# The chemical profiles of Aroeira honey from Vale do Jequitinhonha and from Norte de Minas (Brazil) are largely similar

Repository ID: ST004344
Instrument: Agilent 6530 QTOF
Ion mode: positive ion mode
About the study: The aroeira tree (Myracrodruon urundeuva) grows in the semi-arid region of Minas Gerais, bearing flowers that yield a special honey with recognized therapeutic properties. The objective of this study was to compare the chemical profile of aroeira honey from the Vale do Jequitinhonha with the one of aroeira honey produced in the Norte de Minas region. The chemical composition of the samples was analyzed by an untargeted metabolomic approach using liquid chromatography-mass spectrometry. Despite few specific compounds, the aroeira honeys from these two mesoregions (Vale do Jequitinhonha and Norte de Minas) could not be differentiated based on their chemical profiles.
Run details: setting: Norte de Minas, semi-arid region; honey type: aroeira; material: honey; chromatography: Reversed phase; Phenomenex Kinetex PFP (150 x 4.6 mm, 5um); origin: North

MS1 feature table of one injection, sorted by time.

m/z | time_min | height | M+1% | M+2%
109.029 | 1.30 | 1.3e3 | - | -
207.033 | 1.30 | 1.1e3 | - | -
125.071 | 1.31 | 1.1e3 | - | -
165.902 | 1.31 | 1.1e3 | - | -
130.065 | 1.31 | 9.0e2 | - | -
152.057 | 1.31 | 1.0e3 | - | -
116.932 | 1.33 | 1.1e3 | - | -
393.297 | 1.34 | 1.4e3 | - | -
121.029 | 1.35 | 3.4e3 | - | -
122.097 | 1.35 | 2.8e3 | - | -
109.944 | 1.35 | 1.7e3 | - | -
273.186 | 1.35 | 1.6e3 | - | -
113.060 | 1.35 | 1.1e3 | - | -
297.238 | 1.36 | 1.4e3 | - | -
213.185 | 1.36 | 1.1e3 | - | -
315.158 | 1.36 | 1.0e3 | - | -
126.965 | 1.36 | 9.5e2 | - | -
329.172 | 1.37 | 1.4e3 | - | -
141.957 | 1.38 | 1.1e3 | - | -
422.325 | 1.39 | 9.2e2 | - | -
127.074 | 1.41 | 9.1e2 | - | -
341.267 | 1.42 | 9.0e2 | - | -
203.053 | 1.42 | 3.1e3 | - | -
127.039 | 1.42 | 1.5e3 | - | -
160.112 | 1.42 | 1.1e3 | - | -
392.288 | 1.43 | 1.5e3 | - | -
243.942 | 1.43 | 9.2e2 | - | -
329.170 | 1.45 | 9.8e2 | - | -
122.946 | 1.45 | 9.1e2 | - | -
250.088 | 1.46 | 1.2e3 | - | -
106.992 | 1.47 | 9.6e2 | - | -
104.959 | 1.47 | 9.0e2 | - | -
124.040 | 1.47 | 9.9e2 | - | -
104.009 | 1.49 | 1.8e3 | - | -
234.148 | 1.49 | 1.5e3 | - | -
110.070 | 1.52 | 1.8e3 | - | -
120.909 | 1.52 | 1.0e3 | - | -
130.008 | 1.53 | 1.2e3 | - | -
218.930 | 1.53 | 1.2e3 | - | -
149.059 | 1.54 | 2.2e3 | - | -
393.298 | 1.54 | 2.2e3 | - | -
111.077 | 1.54 | 9.8e2 | - | -
123.118 | 1.55 | 9.5e2 | - | -
353.304 | 1.56 | 1.0e3 | - | -
125.930 | 1.56 | 9.3e2 | - | -
193.930 | 1.57 | 1.5e3 | - | -
338.341 | 1.57 | 1.2e3 | - | -
250.084 | 1.58 | 1.4e3 | - | -
124.965 | 1.58 | 1.1e3 | - | -
122.054 | 1.59 | 1.6e3 | - | -
216.940 | 1.59 | 9.7e2 | - | -
127.073 | 1.60 | 1.4e3 | - | -
114.066 | 1.60 | 1.3e3 | - | -
137.964 | 1.60 | 1.1e3 | - | -
137.963 | 1.61 | 1.5e3 | - | -
122.096 | 1.62 | 2.1e3 | - | -
109.944 | 1.62 | 2.0e3 | - | -
193.929 | 1.62 | 1.2e3 | - | -
110.009 | 1.65 | 1.4e3 | - | -
309.126 | 1.65 | 1.4e3 | - | -
250.088 | 1.65 | 1.3e3 | - | -
122.946 | 1.65 | 9.8e2 | - | -
154.975 | 1.66 | 1.6e3 | - | -
140.956 | 1.67 | 3.3e3 | - | -
188.880 | 1.67 | 1.1e3 | - | -
134.942 | 1.67 | 1.0e3 | - | -
141.002 | 1.68 | 1.8e3 | - | -
116.931 | 1.68 | 1.4e3 | - | -
168.950 | 1.68 | 1.1e3 | - | -
234.907 | 1.68 | 1.1e3 | - | -
271.263 | 1.68 | 9.5e2 | - | -
114.067 | 1.69 | 1.0e3 | - | -
105.035 | 1.69 | 9.9e2 | - | -
126.968 | 1.71 | 9.9e2 | - | -
441.294 | 1.71 | 9.4e2 | - | -
122.968 | 1.72 | 1.9e3 | - | -
122.052 | 1.72 | 1.4e3 | - | -
122.097 | 1.74 | 3.0e3 | - | -
109.944 | 1.74 | 2.0e3 | - | -
315.158 | 1.74 | 1.2e3 | - | -
429.240 | 1.74 | 1.1e3 | - | -
255.271 | 1.74 | 1.1e3 | - | -
301.204 | 1.74 | 9.8e2 | - | -
114.066 | 1.74 | 1.8e3 | - | -
329.173 | 1.74 | 1.4e3 | - | -
142.949 | 1.74 | 1.1e3 | - | -
124.961 | 1.74 | 1.0e3 | - | -
149.059 | 1.75 | 1.9e3 | - | -
152.980 | 1.76 | 1.8e3 | - | -
198.930 | 1.76 | 1.2e3 | - | -
109.028 | 1.76 | 1.1e3 | - | -
151.027 | 1.76 | 1.0e3 | - | -
110.007 | 1.76 | 9.6e2 | - | -
105.034 | 1.78 | 1.5e3 | - | -
193.931 | 1.79 | 1.9e3 | - | -
250.087 | 1.80 | 1.2e3 | - | -
127.040 | 1.80 | 1.2e3 | - | -
309.121 | 1.80 | 1.2e3 | - | -
216.941 | 1.80 | 9.6e2 | - | -
109.943 | 1.82 | 1.9e3 | - | -
